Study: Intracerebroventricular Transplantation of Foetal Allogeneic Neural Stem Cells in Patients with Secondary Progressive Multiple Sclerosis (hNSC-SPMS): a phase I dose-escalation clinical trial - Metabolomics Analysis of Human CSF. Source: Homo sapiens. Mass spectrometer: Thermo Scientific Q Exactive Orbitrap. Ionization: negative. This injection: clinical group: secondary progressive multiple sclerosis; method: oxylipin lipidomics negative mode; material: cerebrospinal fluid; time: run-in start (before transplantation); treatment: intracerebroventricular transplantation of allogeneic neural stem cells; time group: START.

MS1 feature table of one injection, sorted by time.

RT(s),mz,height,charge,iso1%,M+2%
296,419.0509,2.0e5,1,30,18
296,441.0327,1.5e5,1,30,-
296,377.0381,5.7e4,-,-,-
296,608.3186,4.5e4,-,-,-
296,347.0114,3.6e4,-,-,-
296,530.3024,3.6e4,-,-,-
296,567.1431,3.4e4,-,-,-
296,216.1237,3.2e4,-,-,-
297,499.0721,2.8e5,1,38,57
297,301.0058,2.4e5,-,-,-
297,645.0661,2.3e5,1,44,34
297,347.2441,1.4e5,1,20,-
297,343.0527,1.3e5,1,27,-
297,553.1273,1.3e5,1,42,28
297,228.9658,1.0e5,-,-,-
297,635.0367,7.5e4,1,53,77
297,223.3748,7.1e4,-,-,-
297,509.0088,5.9e4,1,44,37
297,271.0131,5.4e4,-,-,-
297,239.4444,5.2e4,-,-,-
297,302.0052,4.4e4,-,-,-
297,491.0903,4.1e4,-,-,-
297,480.3094,4.0e4,-,-,-
297,303.0027,3.6e4,-,-,-
297,503.0674,3.4e4,-,-,-
297,667.0475,3.2e4,1,59,-
297,337.2152,3.2e4,-,-,-
297,396.3117,2.9e4,-,-,-
297,418.9591,2.7e4,-,-,-
297,408.1910,2.3e4,-,-,-
297,381.2319,5.2e4,-,-,-
297,307.1951,4.3e4,-,-,-
297,713.0535,2.9e4,-,-,-
297,409.1360,2.4e4,-,-,-
297,541.0362,2.3e4,-,-,-
297,583.0290,6.3e4,1,53,37
297,341.2698,2.5e4,-,-,-
298,299.2592,7.4e4,1,17,-
298,647.1085,4.1e4,1,51,68
298,208.9757,2.5e4,-,-,-
298,520.3857,2.4e4,-,-,-
298,261.1346,5.9e4,-,-,-
298,270.2156,2.4e4,-,-,-
299,425.2582,3.4e4,-,-,-
299,224.0323,7.6e4,-,-,-
300,635.4257,4.2e4,1,46,-
300,423.0742,1.6e5,-,-,-
300,597.0811,1.5e5,1,51,39
300,643.0865,4.7e4,1,65,36
300,477.1292,3.1e4,-,-,-
300,585.4491,2.5e4,-,-,-
300,567.4381,3.2e5,1,33,8
300,503.0669,3.7e4,-,-,-
300,526.0910,2.6e4,-,-,-
301,499.0722,2.7e5,1,35,58
301,343.0527,2.2e5,1,25,14
301,441.0328,2.0e5,1,32,16
301,228.9659,1.5e5,-,-,-
301,553.1274,1.0e5,1,38,-
301,271.0132,8.8e4,-,-,-
301,302.0049,7.0e4,-,-,-
301,377.0381,6.7e4,-,-,-
301,303.0025,5.6e4,-,-,-
301,347.0114,5.5e4,-,-,-
301,472.3283,4.7e4,-,-,-
301,727.4439,2.8e4,-,-,-
301,389.0582,2.8e4,-,-,-
301,627.4961,2.7e4,-,-,-
301,229.9652,2.5e4,-,-,-
301,237.0436,2.2e4,-,-,-
301,391.0919,2.1e4,-,-,-
301,255.2329,2.7e5,1,18,-
301,283.2644,1.4e5,1,23,-
301,544.3857,1.3e5,1,38,-
301,375.0250,6.6e4,-,-,-
301,323.2205,6.3e4,-,-,-
301,157.0861,5.3e4,-,-,-
301,351.2519,3.2e4,-,-,-
301,241.2170,2.7e4,-,-,-
301,551.1118,2.6e4,-,-,-
302,226.0064,2.0e5,1,7,-
302,347.2441,1.6e5,1,22,-
302,299.2017,9.0e4,-,-,-
302,227.2013,8.3e4,-,-,-
302,248.9602,7.4e4,-,-,-
302,446.1611,6.3e4,-,-,-
302,411.1581,5.4e4,-,-,-
302,337.2152,5.3e4,-,-,-
302,255.1964,3.6e4,-,-,-
302,634.3341,3.5e4,-,-,-
302,253.2172,3.3e4,-,-,-
302,281.2488,3.3e4,-,-,-
302,303.9888,3.0e4,-,-,-
302,452.2783,2.7e4,-,-,-
302,116.9196,2.5e4,-,-,-
302,556.3175,2.4e4,-,-,-
302,557.4790,2.4e4,-,-,-
302,289.9369,2.4e4,-,-,-
302,464.2371,2.3e4,-,-,-
302,247.1186,2.2e4,-,-,-
